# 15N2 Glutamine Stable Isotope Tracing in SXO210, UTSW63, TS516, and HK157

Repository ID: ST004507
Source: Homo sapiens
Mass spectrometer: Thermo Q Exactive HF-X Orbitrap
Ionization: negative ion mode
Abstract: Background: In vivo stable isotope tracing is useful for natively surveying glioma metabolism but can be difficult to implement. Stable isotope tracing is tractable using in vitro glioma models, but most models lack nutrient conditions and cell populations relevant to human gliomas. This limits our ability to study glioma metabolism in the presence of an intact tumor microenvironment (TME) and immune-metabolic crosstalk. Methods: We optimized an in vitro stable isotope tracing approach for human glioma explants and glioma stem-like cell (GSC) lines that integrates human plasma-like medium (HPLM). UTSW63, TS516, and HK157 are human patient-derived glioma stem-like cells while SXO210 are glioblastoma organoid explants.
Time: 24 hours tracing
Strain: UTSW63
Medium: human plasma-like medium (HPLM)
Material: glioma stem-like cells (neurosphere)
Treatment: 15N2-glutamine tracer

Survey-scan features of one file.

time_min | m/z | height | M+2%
13.56 | 131.082 | 4.6e4 | -
13.56 | 99.008 | 4.3e4 | -
13.56 | 260.873 | 3.2e4 | -
13.58 | 252.944 | 4.9e4 | -
13.58 | 312.911 | 3.6e4 | -
13.58 | 236.992 | 3.2e4 | -
13.60 | 118.004 | 3.2e4 | -
13.62 | 122.024 | 9.9e4 | -
13.62 | 162.982 | 4.8e4 | -
13.62 | 96.977 | 3.9e4 | -
13.62 | 119.037 | 3.8e4 | -
13.62 | 73.018 | 3.5e4 | -
13.64 | 299.002 | 6.3e4 | -
13.65 | 154.959 | 2.5e5 | -
13.65 | 154.026 | 4.3e4 | -
13.69 | 196.904 | 4.9e4 | -
13.71 | 87.045 | 5.5e5 | -
13.71 | 370.881 | 2.3e5 | -
13.73 | 224.842 | 5.8e4 | -
13.73 | 354.921 | 3.7e4 | -
13.73 | 109.942 | 3.3e4 | -
13.75 | 412.862 | 5.1e4 | -
13.75 | 141.020 | 4.2e4 | -
13.77 | 165.013 | 3.2e4 | -
13.77 | 594.825 | 3.2e4 | -
13.79 | 292.916 | 3.9e4 | -
13.79 | 181.018 | 3.5e4 | -
13.81 | 120.972 | 6.3e4 | -
13.81 | 389.891 | 5.8e4 | -
13.81 | 157.062 | 3.3e4 | -
13.85 | 310.914 | 2.9e5 | -
13.85 | 474.866 | 1.0e5 | -
13.85 | 298.931 | 3.4e4 | -
13.85 | 294.955 | 3.3e4 | -
13.87 | 194.909 | 5.7e4 | -
13.89 | 470.894 | 9.4e4 | -
13.89 | 73.018 | 3.9e4 | -
13.89 | 178.969 | 3.7e4 | -
13.89 | 144.066 | 3.3e4 | -
13.91 | 210.931 | 2.0e5 | -
13.91 | 286.912 | 1.1e5 | -
13.93 | 196.970 | 1.2e5 | -
13.93 | 334.969 | 4.8e4 | -
13.93 | 132.982 | 4.2e4 | -
13.97 | 288.909 | 5.7e4 | -
13.97 | 94.963 | 3.3e4 | -
13.99 | 140.986 | 5.3e4 | -
13.99 | 156.994 | 3.7e4 | -
13.99 | 202.026 | 3.7e4 | -
14.01 | 352.883 | 3.6e4 | -
14.02 | 407.901 | 2.7e5 | -
14.02 | 588.817 | 4.3e4 | -
14.02 | 157.050 | 3.3e4 | -
14.06 | 370.935 | 6.9e4 | -
14.06 | 178.972 | 4.2e4 | -
14.06 | 504.879 | 3.6e4 | -
14.10 | 177.040 | 3.4e4 | -
14.12 | 332.950 | 5.7e4 | -
14.12 | 119.037 | 4.3e4 | -
14.12 | 103.040 | 3.9e4 | -
14.12 | 127.999 | 3.7e4 | -
14.12 | 219.006 | 3.2e4 | -
14.14 | 101.024 | 2.6e5 | -
14.14 | 432.898 | 3.9e4 | -
14.16 | 408.899 | 2.0e5 | -
14.16 | 396.888 | 5.5e4 | -
14.16 | 187.097 | 3.8e4 | -
14.16 | 213.018 | 3.3e4 | -
14.18 | 87.045 | 5.1e5 | -
14.18 | 200.912 | 5.0e4 | -
14.18 | 488.905 | 4.0e4 | -
14.18 | 408.891 | 3.6e4 | -
14.20 | 178.972 | 4.1e4 | -
14.20 | 89.026 | 3.9e4 | -
14.22 | 556.869 | 7.5e4 | -
14.22 | 234.999 | 4.6e4 | -
14.22 | 109.040 | 4.4e4 | -
14.22 | 137.018 | 3.3e4 | -
14.24 | 550.861 | 5.2e4 | -
14.24 | 494.866 | 4.6e4 | -
14.24 | 215.980 | 3.2e4 | -
14.26 | 172.970 | 3.7e5 | -
14.26 | 388.891 | 2.5e5 | -
14.26 | 329.924 | 2.0e5 | -
14.26 | 572.843 | 9.2e4 | -
14.26 | 372.878 | 4.1e4 | -
14.26 | 566.840 | 3.7e4 | -
14.28 | 250.947 | 5.9e5 | -
14.28 | 87.045 | 5.7e5 | -
14.28 | 330.921 | 1.4e5 | -
14.28 | 352.925 | 1.2e5 | -
14.28 | 139.007 | 6.0e4 | -
14.28 | 238.993 | 5.7e4 | -
14.28 | 276.943 | 3.4e4 | -
14.28 | 149.994 | 3.2e4 | -
14.30 | 101.042 | 3.7e4 | -
14.30 | 137.035 | 3.4e4 | -
14.30 | 113.061 | 3.2e4 | -
14.32 | 274.947 | 7.4e4 | -
14.32 | 263.035 | 6.3e4 | -
14.32 | 194.910 | 5.1e4 | -
14.32 | 105.019 | 4.4e4 | -
14.32 | 119.011 | 3.7e4 | -
14.34 | 208.934 | 5.3e5 | -
14.34 | 101.025 | 2.3e5 | -
14.34 | 292.904 | 5.9e4 | -
14.34 | 119.059 | 5.0e4 | -
14.34 | 119.036 | 4.3e4 | -
14.34 | 155.038 | 3.5e4 | -
14.36 | 180.017 | 1.2e5 | -
14.36 | 141.048 | 5.5e4 | -
14.36 | 510.875 | 4.7e4 | -
14.36 | 390.888 | 3.9e4 | -
14.36 | 409.898 | 3.6e4 | -
14.36 | 414.888 | 3.3e4 | -
14.38 | 408.906 | 5.0e4 | -
14.40 | 214.981 | 5.2e5 | -
14.40 | 256.991 | 3.8e5 | -
14.40 | 121.031 | 1.1e5 | -
14.40 | 124.040 | 1.0e5 | -
14.40 | 194.909 | 4.6e4 | -
14.40 | 157.006 | 3.8e4 | -
14.41 | 135.945 | 4.7e5 | -
14.41 | 270.101 | 1.7e5 | -
14.41 | 224.842 | 5.4e4 | -
14.41 | 448.871 | 5.0e4 | -
14.41 | 196.904 | 4.4e4 | -
14.41 | 154.965 | 3.8e4 | -
14.43 | 292.958 | 2.3e5 | -
14.43 | 371.880 | 5.4e4 | -
14.45 | 430.860 | 6.3e4 | -
14.45 | 454.873 | 5.6e4 | -
14.45 | 526.848 | 5.3e4 | -
14.45 | 119.037 | 4.9e4 | -
14.45 | 118.993 | 4.0e4 | -
14.45 | 214.926 | 3.5e4 | -
14.45 | 101.080 | 3.4e4 | -
14.45 | 73.041 | 3.4e4 | -
14.45 | 120.035 | 3.3e4 | -
14.47 | 224.843 | 5.1e4 | -
14.47 | 164.035 | 3.4e4 | -
14.49 | 94.993 | 5.0e5 | -
14.49 | 87.045 | 4.9e5 | -
14.49 | 101.062 | 7.3e4 | -
14.49 | 410.928 | 7.0e4 | -
14.49 | 209.934 | 5.5e4 | -
14.49 | 294.993 | 3.7e4 | -
14.66 | 73.017 | 7.3e4 | -
14.66 | 224.840 | 4.4e4 | -
14.72 | 362.969 | 6.0e4 | -
14.74 | 172.957 | 1.5e5 | -
14.74 | 80.917 | 9.3e4 | -
14.74 | 85.004 | 6.3e4 | -
14.74 | 84.009 | 5.5e4 | -
14.74 | 232.924 | 4.0e4 | -
14.74 | 74.991 | 4.0e4 | -
14.74 | 385.005 | 3.6e4 | -
14.76 | 385.108 | 2.3e5 | -
14.76 | 149.009 | 7.5e4 | -
14.76 | 226.025 | 5.1e4 | -
14.76 | 198.126 | 4.2e4 | -
14.76 | 121.066 | 4.2e4 | -
14.76 | 371.066 | 3.5e4 | -
14.78 | 168.949 | 6.1e5 | -
14.78 | 169.030 | 5.0e5 | -
14.78 | 168.986 | 3.9e5 | -
14.78 | 165.986 | 2.5e5 | -
14.78 | 91.022 | 2.2e5 | 20
14.78 | 196.984 | 1.3e5 | -
14.78 | 116.997 | 6.6e4 | -
14.78 | 197.058 | 5.8e4 | -
14.78 | 167.020 | 5.1e4 | -
14.80 | 196.059 | 5.8e5 | 6
14.80 | 240.059 | 4.8e5 | -
14.80 | 224.028 | 4.4e5 | -
14.80 | 76.988 | 3.6e5 | -
14.80 | 165.041 | 3.5e5 | -
14.80 | 126.017 | 3.4e5 | -
14.80 | 169.029 | 3.2e5 | -
14.80 | 87.045 | 2.8e5 | -
14.80 | 169.031 | 2.3e5 | -
14.80 | 237.080 | 2.1e5 | -
14.80 | 313.078 | 1.8e5 | -
14.80 | 168.994 | 1.4e5 | -
14.80 | 89.043 | 1.3e5 | -
14.80 | 402.084 | 1.2e5 | 26
14.80 | 270.078 | 1.1e5 | -
14.80 | 297.047 | 1.1e5 | -
14.80 | 96.244 | 1.1e5 | -
14.80 | 98.025 | 1.0e5 | -
14.80 | 164.061 | 9.1e4 | -
14.80 | 334.974 | 7.6e4 | -
14.80 | 75.009 | 7.2e4 | -
14.80 | 182.964 | 6.8e4 | -
14.80 | 246.981 | 6.8e4 | -
14.80 | 239.063 | 6.7e4 | -
14.80 | 74.025 | 5.9e4 | -
14.80 | 400.966 | 5.4e4 | -
14.80 | 96.245 | 5.3e4 | -
14.80 | 88.004 | 5.1e4 | -
14.80 | 238.990 | 4.8e4 | -
14.80 | 225.007 | 4.7e4 | -
14.80 | 314.078 | 3.9e4 | -
14.80 | 95.980 | 3.6e4 | -
14.80 | 96.969 | 3.6e4 | -
14.80 | 111.006 | 3.5e4 | -
14.80 | 166.040 | 3.4e4 | -
14.82 | 168.947 | 3.7e5 | -
14.82 | 168.984 | 2.7e5 | -
14.82 | 168.977 | 1.1e5 | -
14.82 | 78.919 | 9.2e4 | -
14.82 | 224.842 | 8.5e4 | -
14.82 | 83.025 | 8.1e4 | -
14.82 | 75.962 | 6.8e4 | -
14.82 | 221.049 | 5.2e4 | -
14.82 | 235.984 | 4.6e4 | -
14.82 | 96.009 | 4.4e4 | -
14.82 | 356.979 | 3.8e4 | -
14.82 | 315.075 | 3.7e4 | -
14.82 | 300.891 | 3.2e4 | -
14.86 | 126.017 | 1.4e5 | -
14.96 | 384.826 | 9.2e4 | -
15.00 | 76.988 | 4.6e5 | -
15.00 | 384.831 | 4.0e5 | -
15.00 | 384.959 | 3.8e5 | -
15.00 | 270.078 | 1.8e5 | -
15.00 | 402.084 | 1.1e5 | -
15.00 | 384.949 | 7.7e4 | -
15.00 | 111.006 | 7.5e4 | -
15.00 | 239.129 | 4.0e4 | -
15.00 | 197.062 | 3.8e4 | -
15.00 | 242.060 | 3.5e4 | -
15.00 | 300.891 | 3.3e4 | -
15.02 | 78.919 | 9.0e4 | -
15.02 | 75.962 | 7.2e4 | -
15.02 | 197.058 | 6.2e4 | -
15.02 | 241.063 | 5.1e4 | -
15.02 | 476.103 | 3.2e4 | -
15.04 | 239.065 | 4.6e4 | -
15.04 | 222.966 | 4.3e4 | -
15.06 | 198.056 | 4.2e4 | -
15.08 | 240.059 | 5.5e5 | -
15.08 | 224.028 | 5.3e5 | 4
15.08 | 385.108 | 4.2e5 | -
15.08 | 91.022 | 3.8e5 | -
15.08 | 74.025 | 6.5e4 | -
15.08 | 99.009 | 3.4e4 | -
15.10 | 196.059 | 6.5e5 | -
15.10 | 87.045 | 5.2e5 | -
15.10 | 168.985 | 4.0e5 | -
15.10 | 240.063 | 2.3e5 | -
15.10 | 297.047 | 1.4e5 | -
15.10 | 80.917 | 1.1e5 | -
15.10 | 73.017 | 8.4e4 | -
15.10 | 334.974 | 7.9e4 | -
15.10 | 88.004 | 6.9e4 | -
15.10 | 116.997 | 6.7e4 | -
15.10 | 121.066 | 6.0e4 | -
15.10 | 371.065 | 5.0e4 | -
15.10 | 113.035 | 4.7e4 | -
15.10 | 239.127 | 4.7e4 | -
15.10 | 403.083 | 4.4e4 | -
15.10 | 198.126 | 3.4e4 | -
15.12 | 168.949 | 6.4e5 | -
15.12 | 168.983 | 2.8e5 | -
15.12 | 169.001 | 1.1e5 | -
15.12 | 315.075 | 4.4e4 | -
15.14 | 232.924 | 1.2e5 | -
15.14 | 238.990 | 4.3e4 | -
15.16 | 239.063 | 4.9e4 | -
15.20 | 168.986 | 4.7e5 | -
15.20 | 184.984 | 3.9e4 | -
15.22 | 168.994 | 3.0e5 | -
15.22 | 384.826 | 1.9e5 | -
15.22 | 221.049 | 6.2e4 | -
15.22 | 226.024 | 3.8e4 | -
15.24 | 224.841 | 6.4e4 | -
15.26 | 96.977 | 4.6e4 | -
15.28 | 113.061 | 3.5e4 | -
15.33 | 96.977 | 9.0e4 | -
15.33 | 191.019 | 3.6e4 | -
15.35 | 384.922 | 4.4e4 | -
15.41 | 101.062 | 7.2e4 | -
15.41 | 121.029 | 6.3e4 | -
15.43 | 101.079 | 4.8e4 | -
15.43 | 134.047 | 3.5e4 | -
15.45 | 76.988 | 6.6e5 | -
15.45 | 165.040 | 6.1e5 | -
15.45 | 165.986 | 4.4e5 | -
15.45 | 241.056 | 4.1e5 | -
15.45 | 92.011 | 3.3e5 | -
15.45 | 313.078 | 2.6e5 | -
15.45 | 196.984 | 2.3e5 | -
15.45 | 237.080 | 2.3e5 | -
15.45 | 84.009 | 2.2e5 | -
15.45 | 297.047 | 2.0e5 | -
15.45 | 92.025 | 1.6e5 | -
15.45 | 80.917 | 1.5e5 | -
15.45 | 96.244 | 1.5e5 | -
15.45 | 149.009 | 1.3e5 | -
15.45 | 75.009 | 1.3e5 | -
15.45 | 111.020 | 1.3e5 | -
15.45 | 113.035 | 1.3e5 | -
15.45 | 96.245 | 9.7e4 | -
15.45 | 400.966 | 9.4e4 | -
15.45 | 362.969 | 9.4e4 | -
15.45 | 246.981 | 8.8e4 | -
15.45 | 110.036 | 8.7e4 | -
15.45 | 123.020 | 7.5e4 | -
15.45 | 164.046 | 7.4e4 | -
15.45 | 75.962 | 7.4e4 | -
15.45 | 402.084 | 7.1e4 | -
15.45 | 89.044 | 6.1e4 | -
15.45 | 93.018 | 6.0e4 | -
15.45 | 346.974 | 5.7e4 | -
15.45 | 116.997 | 5.6e4 | -
15.45 | 314.078 | 5.5e4 | -
15.45 | 238.079 | 5.0e4 | -
15.45 | 300.891 | 4.3e4 | -
15.45 | 133.040 | 4.0e4 | -
15.45 | 178.030 | 3.7e4 | -
15.45 | 146.987 | 3.6e4 | -
15.45 | 112.040 | 3.5e4 | -
15.47 | 98.025 | 3.4e5 | -
15.47 | 85.004 | 1.6e5 | -
15.47 | 108.020 | 1.5e5 | -
15.47 | 73.017 | 1.4e5 | -
15.47 | 74.025 | 1.2e5 | -
15.47 | 88.004 | 1.1e5 | -
15.47 | 224.842 | 1.0e5 | -
15.47 | 102.019 | 8.2e4 | -
15.47 | 225.007 | 7.7e4 | -
15.47 | 166.040 | 6.7e4 | -
15.47 | 152.046 | 6.4e4 | -
15.47 | 93.009 | 5.8e4 | -
15.47 | 155.046 | 4.1e4 | -
15.47 | 167.038 | 3.5e4 | -
15.47 | 129.030 | 3.3e4 | -
15.47 | 112.985 | 3.2e4 | -
15.49 | 164.061 | 1.9e5 | -
15.49 | 168.977 | 1.6e5 | -
15.49 | 169.001 | 1.5e5 | -
15.49 | 167.020 | 1.3e5 | -
15.49 | 105.046 | 1.1e5 | -
15.49 | 385.010 | 8.4e4 | -
15.49 | 143.071 | 5.9e4 | -
15.49 | 101.042 | 5.3e4 | -
15.49 | 313.052 | 4.3e4 | -
15.49 | 150.031 | 3.9e4 | -
15.49 | 109.042 | 3.6e4 | -
15.49 | 162.067 | 3.4e4 | -
15.49 | 122.024 | 3.4e4 | -
15.51 | 168.947 | 4.5e5 | -
15.51 | 134.036 | 1.7e5 | -
15.51 | 82.030 | 1.6e5 | -
15.51 | 97.041 | 1.6e5 | -
15.51 | 125.035 | 1.1e5 | -
15.51 | 87.009 | 1.0e5 | -
15.51 | 124.051 | 9.5e4 | -
15.51 | 130.041 | 8.5e4 | -
15.51 | 145.052 | 7.9e4 | -
15.51 | 100.040 | 6.6e4 | -
15.51 | 121.040 | 6.1e4 | -
15.51 | 131.089 | 5.8e4 | -
15.51 | 138.031 | 5.3e4 | -
15.51 | 140.046 | 5.3e4 | -
15.51 | 74.991 | 4.5e4 | -
15.51 | 142.051 | 4.0e4 | -
15.53 | 91.030 | 2.9e5 | -
15.53 | 86.025 | 2.4e5 | -
15.53 | 107.025 | 1.7e5 | -
15.53 | 136.051 | 1.4e5 | -
15.53 | 114.019 | 1.1e5 | -
15.53 | 122.036 | 1.1e5 | -
15.53 | 117.019 | 1.1e5 | -
15.53 | 107.036 | 8.5e4 | -
15.53 | 168.979 | 7.5e4 | -
15.53 | 299.002 | 7.4e4 | -
15.53 | 118.041 | 7.3e4 | -
15.53 | 137.035 | 7.3e4 | -
15.53 | 338.988 | 6.2e4 | -
15.53 | 72.009 | 6.0e4 | -
15.53 | 139.051 | 5.7e4 | -
15.53 | 299.026 | 5.7e4 | -
15.53 | 115.051 | 5.5e4 | -
15.53 | 99.009 | 5.4e4 | -
15.53 | 134.047 | 4.6e4 | -
15.53 | 178.062 | 4.4e4 | -
15.53 | 99.045 | 4.3e4 | -
15.53 | 150.989 | 4.2e4 | -
15.53 | 384.933 | 4.0e4 | -
15.55 | 172.957 | 6.8e5 | -
15.55 | 255.233 | 6.5e5 | -
15.55 | 109.040 | 5.5e5 | -
15.55 | 96.969 | 3.1e5 | -
15.55 | 116.928 | 2.1e5 | -
15.55 | 242.985 | 2.0e5 | -
15.55 | 194.905 | 1.9e5 | -
15.55 | 169.031 | 1.7e5 | -
15.55 | 96.009 | 1.6e5 | -
